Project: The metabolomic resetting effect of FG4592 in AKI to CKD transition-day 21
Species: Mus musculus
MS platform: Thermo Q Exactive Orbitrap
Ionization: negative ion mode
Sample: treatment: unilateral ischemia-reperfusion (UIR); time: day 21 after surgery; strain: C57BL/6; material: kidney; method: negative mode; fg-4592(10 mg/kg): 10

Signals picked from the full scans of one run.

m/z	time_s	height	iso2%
241.119	358	1.6e5	-
164.034	358	1.1e5	-
348.087	358	7.1e4	-
776.122	358	4.8e4	-
415.232	358	4.1e4	-
174.955	358	8.2e5	-
495.120	358	1.6e5	-
363.167	358	7.3e4	-
282.062	358	5.2e4	-
338.038	358	4.7e4	-
399.145	359	1.7e5	-
545.130	359	1.1e5	-
256.119	359	3.4e4	-
188.035	360	7.9e5	-
233.012	360	4.9e5	5
87.007	360	4.5e5	-
144.044	360	4.3e5	-
335.135	360	3.3e4	-
158.977	360	8.4e5	-
610.609	360	2.8e5	-
311.939	360	4.7e4	-
313.937	360	4.0e4	-
229.155	360	3.8e4	-
252.088	361	4.8e5	-
359.099	361	5.4e4	-
324.073	361	4.3e4	-
132.867	362	1.0e5	-
288.937	362	4.3e4	-
222.077	362	1.2e5	-
134.864	362	6.0e4	-
344.183	362	3.7e4	-
201.113	362	1.9e5	-
293.115	363	1.3e5	-
214.108	363	6.5e4	-
247.028	363	4.2e4	-
271.076	363	2.1e5	-
204.124	363	3.9e4	-
153.022	365	1.8e5	-
261.008	365	1.4e5	-
345.110	365	4.4e4	-
369.134	365	3.4e4	-
886.774	365	3.3e4	-
217.017	365	4.3e5	5
90.932	365	3.3e4	-
87.007	366	4.5e5	-
142.050	366	2.8e5	-
137.023	366	2.5e5	-
218.049	366	5.2e4	-
149.993	366	4.0e5	-
130.050	366	2.3e5	-
104.034	366	2.0e5	-
145.049	366	1.7e5	-
806.134	366	4.7e4	-
208.061	367	6.5e5	-
134.046	367	4.6e5	-
261.088	367	1.1e5	-
144.915	367	4.2e4	-
164.071	367	6.3e5	-
310.116	367	2.3e5	-
424.123	367	2.0e5	-
109.028	367	8.1e4	-
909.936	367	3.4e4	-
356.100	369	4.5e4	-
116.070	369	5.3e5	-
266.079	369	5.6e4	-
227.140	369	1.3e5	-
190.989	369	7.5e4	-
189.985	369	6.4e4	-
184.097	370	9.8e4	-
238.108	370	4.1e4	-
271.094	370	3.9e4	-
134.894	371	6.4e5	-
359.126	371	1.0e5	-
291.019	371	4.1e4	-
204.923	371	1.9e5	-
285.056	371	5.7e4	-
170.081	372	5.3e5	-
253.120	372	2.0e5	-
206.920	372	1.9e5	-
238.076	372	8.1e4	-
208.917	372	6.6e4	-
87.007	372	4.7e5	-
116.034	372	2.3e5	-
292.123	372	3.9e4	-
124.039	373	3.3e5	-
273.892	373	9.1e4	-
382.136	373	3.6e4	-
319.140	373	5.7e5	2
134.893	374	6.5e5	-
209.990	374	1.2e5	-
213.879	374	5.2e4	-
170.832	374	5.1e4	-
248.006	375	5.4e4	-
137.023	375	3.0e5	-
192.928	375	7.0e4	-
421.184	376	8.5e4	-
252.037	376	8.5e4	-
272.060	376	5.2e4	-
273.065	376	3.8e4	-
254.103	376	1.0e5	-
274.040	376	7.0e4	-
358.199	376	3.4e4	-
116.927	377	6.6e5	-
149.993	377	4.3e5	-
247.028	377	2.6e5	-
377.086	377	5.6e4	-
294.099	377	4.9e4	-
343.995	377	4.5e4	-
394.162	377	4.4e4	-
188.038	377	3.4e4	-
250.072	379	4.8e5	-
443.168	379	4.1e5	-
407.173	379	3.2e5	-
343.935	379	2.5e5	-
341.938	379	2.5e5	-
116.049	379	2.2e5	-
429.155	379	2.1e5	-
271.070	379	2.0e5	-
303.008	379	2.0e5	-
259.018	379	1.9e5	-
249.088	379	1.6e5	-
317.063	379	1.2e5	-
302.034	379	1.2e5	-
204.079	379	9.7e4	-
142.065	379	9.4e4	-
238.085	379	9.1e4	-
261.041	379	8.0e4	-
345.932	379	7.9e4	-
333.041	379	7.8e4	-
212.092	379	5.2e4	-
124.006	379	5.1e4	-
491.126	379	4.6e4	-
158.118	379	4.5e4	-
188.056	379	4.4e4	-
159.092	379	4.2e4	-
272.998	379	4.0e4	-
230.049	379	3.7e4	-
445.129	379	3.6e4	-
154.061	379	3.4e4	-
132.029	379	3.3e4	-
122.023	379	5.3e5	-
195.050	379	1.9e5	-
395.183	379	1.1e5	-
265.104	379	9.4e4	-
475.148	379	6.6e4	-
267.073	379	5.5e4	-
321.156	379	5.2e4	-
179.045	379	3.7e4	-
145.013	379	3.6e4	-
351.014	379	3.4e4	-
404.105	379	3.3e4	-
87.007	380	4.5e5	-
184.097	380	2.9e5	-
401.113	380	1.4e5	-
385.141	380	9.2e4	-
291.992	381	2.1e5	-
428.132	381	9.3e4	-
194.082	381	4.9e4	-
228.043	381	4.5e4	-
403.109	381	4.2e4	-
193.062	381	3.5e4	-
323.089	381	5.7e5	-
365.136	381	4.9e5	-
275.104	381	8.9e4	-
366.032	381	4.6e4	-
260.054	381	4.6e4	-
130.050	382	2.3e5	-
409.082	382	1.6e5	-
228.124	382	7.1e4	-
846.390	382	5.0e4	-
253.119	382	4.0e4	-
264.092	382	3.9e4	-
339.951	382	3.4e4	-
134.893	383	6.3e5	-
217.017	383	9.6e4	-
228.033	383	7.3e4	-
457.184	383	5.3e4	-
308.118	383	5.8e4	-
239.053	383	4.0e4	-
485.142	383	3.4e4	-
158.977	384	7.0e5	-
273.891	384	9.3e4	-
845.889	384	6.1e4	-
570.626	384	4.2e4	-
226.119	384	7.6e4	-
170.832	384	4.7e4	-
333.113	384	4.6e4	-
258.008	384	3.5e4	-
137.023	384	2.8e5	-
346.078	384	5.3e4	-
366.005	384	4.7e4	-
288.937	384	3.7e4	-
373.141	384	3.7e4	-
383.008	385	3.4e4	-
87.007	385	4.3e5	-
208.061	385	4.4e4	-
321.156	386	8.4e4	-
889.404	386	4.0e4	-
134.893	386	8.5e5	-
116.927	386	6.7e5	-
116.070	386	5.6e5	-
137.023	386	2.8e5	-
329.031	386	2.0e5	-
433.114	386	1.5e5	-
275.024	386	6.9e4	-
296.100	386	5.1e4	-
181.005	387	6.7e5	29
162.055	387	4.8e5	-
115.919	387	4.7e5	-
208.934	387	3.1e5	-
266.020	387	2.3e5	-
195.905	387	1.9e5	-
274.094	387	1.8e5	-
174.022	387	1.8e5	-
297.958	387	1.7e5	-
312.014	387	1.6e5	45
222.026	387	1.5e5	-
216.124	387	1.3e5	-
135.893	387	1.2e5	-
215.032	387	1.1e5	-
272.884	387	9.6e4	-
199.029	387	8.9e4	-
253.968	387	8.4e4	-
340.188	387	8.4e4	-
277.083	387	8.2e4	-
192.911	387	7.0e4	-
244.038	387	6.7e4	-
194.045	387	6.7e4	-
299.955	387	6.5e4	-
163.024	387	6.2e4	-
235.953	387	5.6e4	-
230.049	387	5.5e4	-
196.902	387	5.4e4	-
377.086	387	5.0e4	-
269.015	387	4.7e4	-
258.135	387	4.6e4	-
172.946	387	4.3e4	-
199.097	387	4.2e4	-
239.104	387	3.8e4	-
157.930	387	3.4e4	-
293.078	388	1.6e5	-
371.135	388	1.4e5	-
550.142	388	1.4e5	-
280.956	388	1.4e5	-
218.103	388	1.3e5	-
210.931	388	1.2e5	-
204.069	388	1.2e5	-
327.991	388	1.1e5	-
117.054	388	8.2e4	-
268.018	388	7.9e4	-
394.162	388	5.7e4	-
146.965	388	4.8e4	-
324.946	388	4.5e4	-
132.922	388	4.0e4	-
255.881	388	3.7e4	-
404.105	388	3.5e4	-
345.964	388	3.4e4	-
243.992	390	4.4e4	-
196.025	390	3.9e4	-
150.997	390	3.7e4	-
116.070	390	5.7e5	-
206.082	390	5.2e5	-
143.914	390	3.3e5	-
118.050	390	2.4e5	-
275.104	390	6.3e4	-
186.022	390	3.8e4	-
134.046	391	5.1e5	-
87.007	391	4.3e5	-
248.079	391	8.8e4	-
230.997	391	6.1e4	-
279.103	391	6.0e4	-
335.126	391	5.6e4	-
284.056	391	5.5e4	-
294.085	392	1.8e5	-
109.003	392	2.1e5	-
93.032	392	6.8e4	-
112.984	393	5.8e5	-
222.077	393	7.3e4	-
173.990	393	7.1e4	-
326.111	393	5.6e4	-
401.182	393	5.5e4	-
423.145	393	6.0e4	-
334.134	393	5.2e4	-
310.087	393	5.0e4	-
134.893	393	7.5e5	-
117.018	393	2.7e5	-
247.028	393	7.1e4	-
212.056	393	3.4e4	-
946.992	394	3.8e4	-
87.007	394	4.3e5	-
137.023	394	2.7e5	-
118.050	394	2.2e5	-
227.997	394	1.1e5	-
93.033	394	7.1e4	-
882.963	394	4.2e4	-
533.125	394	3.6e4	-
455.098	395	6.1e5	4
127.014	395	1.7e5	-
505.061	395	1.4e5	-
200.986	395	1.1e5	-
367.038	395	8.4e4	-
182.081	395	6.1e4	-
415.023	395	3.7e4	-
369.035	395	3.6e4	-
168.835	395	3.6e4	-
164.071	396	5.6e5	-
394.057	396	1.0e5	-
331.061	396	6.3e4	-
116.070	397	5.5e5	-
230.013	397	1.0e5	-
195.113	397	7.1e4	-
538.289	397	4.5e4	-
953.451	397	3.9e4	-
109.003	397	2.3e5	-
319.140	397	1.0e5	-
134.894	398	6.4e5	-
504.119	398	4.0e4	-
440.170	398	3.5e4	-
467.189	398	8.3e4	-
175.097	399	6.3e4	-
145.086	399	8.1e4	-
269.061	399	3.4e4	-
359.125	400	8.8e5	3
241.976	400	1.6e5	-
299.071	400	1.4e5	-
214.108	400	1.2e5	-
444.190	400	3.9e4	-
399.166	400	3.7e4	-
118.050	400	2.2e5	-
188.038	400	5.0e4	-
361.151	400	4.7e4	-
158.977	401	6.2e5	-
321.095	401	8.5e4	-
177.902	401	4.8e4	-
153.055	401	4.0e4	-
134.046	402	4.7e5	-
116.070	402	5.7e5	-
165.018	402	8.1e4	-
163.039	403	2.9e5	-
213.879	403	5.2e4	-
184.097	403	3.2e5	-
401.157	403	7.0e4	-
172.097	403	7.2e5	-
242.049	403	6.1e5	4
116.070	403	5.5e5	-
171.946	403	3.3e5	-
109.003	403	3.0e5	-
135.044	404	2.1e5	-
288.937	404	3.5e4	-
137.023	404	2.7e5	-
202.083	404	1.1e5	-
482.128	404	5.2e4	-
112.984	405	5.8e5	-
197.048	405	2.3e5	-
131.081	405	4.3e4	-
275.961	405	3.9e4	-
248.006	405	3.9e4	-
245.013	405	5.5e4	-
278.107	406	8.6e4	-
116.034	406	2.4e5	-
134.894	407	4.5e5	-
247.028	407	2.3e5	-
118.050	407	2.3e5	-
116.973	407	1.8e5	-
230.997	407	1.6e5	-
954.470	407	5.7e4	-
272.060	407	4.1e4	-
437.087	407	3.5e4	-
228.124	408	6.6e4	-
260.104	408	6.0e4	-
218.082	409	1.8e5	-
262.039	409	1.1e5	-
299.089	409	5.3e4	-
336.019	409	3.8e4	-
223.108	409	3.7e4	-
87.007	410	6.4e5	-
349.964	410	6.3e5	-
347.964	410	4.2e5	-
350.966	410	3.2e5	-
348.965	410	2.5e5	-
126.952	410	2.3e5	-
355.967	410	1.5e5	-
467.189	410	8.3e4	-
638.119	410	7.5e4	-
640.116	410	6.7e4	-
118.902	410	4.6e4	-
440.170	410	3.8e4	-
128.949	410	3.3e4	-
160.964	411	5.3e5	30
124.955	411	3.5e5	-
116.973	411	2.9e5	-
196.941	411	2.4e5	-
198.938	411	1.8e5	-
118.971	411	1.1e5	-
468.841	411	6.9e4	-
470.838	411	6.0e4	-
116.905	411	4.2e4	-
332.844	411	4.2e4	-
234.903	411	4.0e4	-
158.977	412	6.3e5	-
